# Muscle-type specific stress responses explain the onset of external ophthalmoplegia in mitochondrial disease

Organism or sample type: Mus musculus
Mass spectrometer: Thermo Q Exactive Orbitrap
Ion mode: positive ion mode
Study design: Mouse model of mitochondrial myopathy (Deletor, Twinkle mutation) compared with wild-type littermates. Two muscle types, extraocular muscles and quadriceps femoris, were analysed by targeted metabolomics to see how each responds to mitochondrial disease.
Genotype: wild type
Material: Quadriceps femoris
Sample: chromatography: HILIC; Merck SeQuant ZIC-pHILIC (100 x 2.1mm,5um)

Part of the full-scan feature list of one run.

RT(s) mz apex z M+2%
311 229.525 2.3e5 - -
311 70.064 1.9e5 - -
313 229.145 2.0e6 - -
313 203.184 1.9e5 - -
313 72.044 1.7e5 - -
314 144.175 2.1e6 - -
314 106.972 2.0e6 - -
314 114.098 1.1e6 - -
314 72.081 8.1e5 - -
314 291.129 2.4e5 - -
315 230.152 2.8e6 - -
315 114.070 2.0e6 - -
315 251.137 8.0e5 - -
315 70.065 6.5e5 - -
315 228.786 2.3e5 - -
315 56.013 2.0e5 - -
315 250.892 1.8e5 - -
316 181.053 2.7e5 - -
316 255.144 2.0e5 - -
316 74.060 1.9e5 - -
317 114.055 4.8e5 - -
317 114.079 4.0e5 - -
317 229.191 3.8e5 - -
317 345.091 3.4e5 - -
317 323.109 3.2e5 - -
317 58.064 2.1e5 - -
318 229.170 1.4e6 - -
318 166.073 9.2e5 - -
318 159.121 5.9e5 - -
318 137.046 4.8e5 - -
318 132.077 4.7e5 - -
318 229.133 2.5e5 - -
318 206.040 2.4e5 - -
318 300.157 1.7e5 - -
320 277.184 6.7e5 - -
320 232.154 5.3e5 - -
320 128.948 2.4e5 - -
320 55.018 1.3e5 - -
321 141.066 9.9e5 - -
321 146.980 1.9e5 - -
321 402.882 1.5e5 - -
321 210.170 1.4e5 - -
321 352.197 1.3e5 - -
322 325.154 2.6e5 - -
322 249.011 1.9e5 - -
323 86.060 2.8e5 - -
323 503.075 2.5e5 - -
323 147.113 1.8e5 - -
323 170.118 1.7e5 - -
323 77.038 1.6e5 - -
324 316.014 1.7e6 1 -
324 130.086 1.1e6 - -
324 356.007 7.4e5 - -
324 378.015 3.9e5 - -
324 421.978 3.8e5 - -
324 227.029 2.4e5 - -
324 232.129 2.4e5 - -
324 242.007 2.3e5 - -
324 67.029 1.9e5 - -
324 196.170 1.3e5 - -
325 104.071 2.5e6 1 -
325 82.053 2.1e6 - -
325 194.085 1.6e6 - -
325 166.079 1.3e6 - -
325 239.139 1.1e6 - -
325 211.054 9.6e5 - -
325 166.077 6.2e5 - -
325 399.997 5.0e5 - -
325 144.982 3.9e5 - -
325 138.066 3.7e5 - -
325 180.033 3.6e5 - -
325 166.142 3.4e5 - -
325 148.079 2.2e5 - -
325 483.979 1.7e5 - -
325 218.212 1.4e5 - -
325 122.088 1.4e5 - -
325 165.859 1.4e5 - -
325 253.118 1.3e5 - -
327 166.080 1.8e6 - -
327 189.073 1.6e6 1 -
327 103.054 1.2e6 - -
327 131.049 7.1e5 - -
327 360.195 4.6e5 - -
327 437.104 2.8e5 - -
327 188.068 2.1e5 - -
327 184.118 2.1e5 - -
327 332.170 1.9e5 - -
327 107.049 1.9e5 - -
327 144.066 1.9e5 - -
327 131.053 1.8e5 - -
327 331.209 1.5e5 - -
327 226.024 1.3e5 - -
328 397.111 1.2e6 1 -
328 207.113 3.9e5 - -
328 144.081 3.8e5 - -
328 276.126 3.2e5 - -
328 481.093 3.2e5 - -
328 93.070 2.7e5 - -
328 377.174 2.0e5 - -
329 137.081 2.0e6 - -
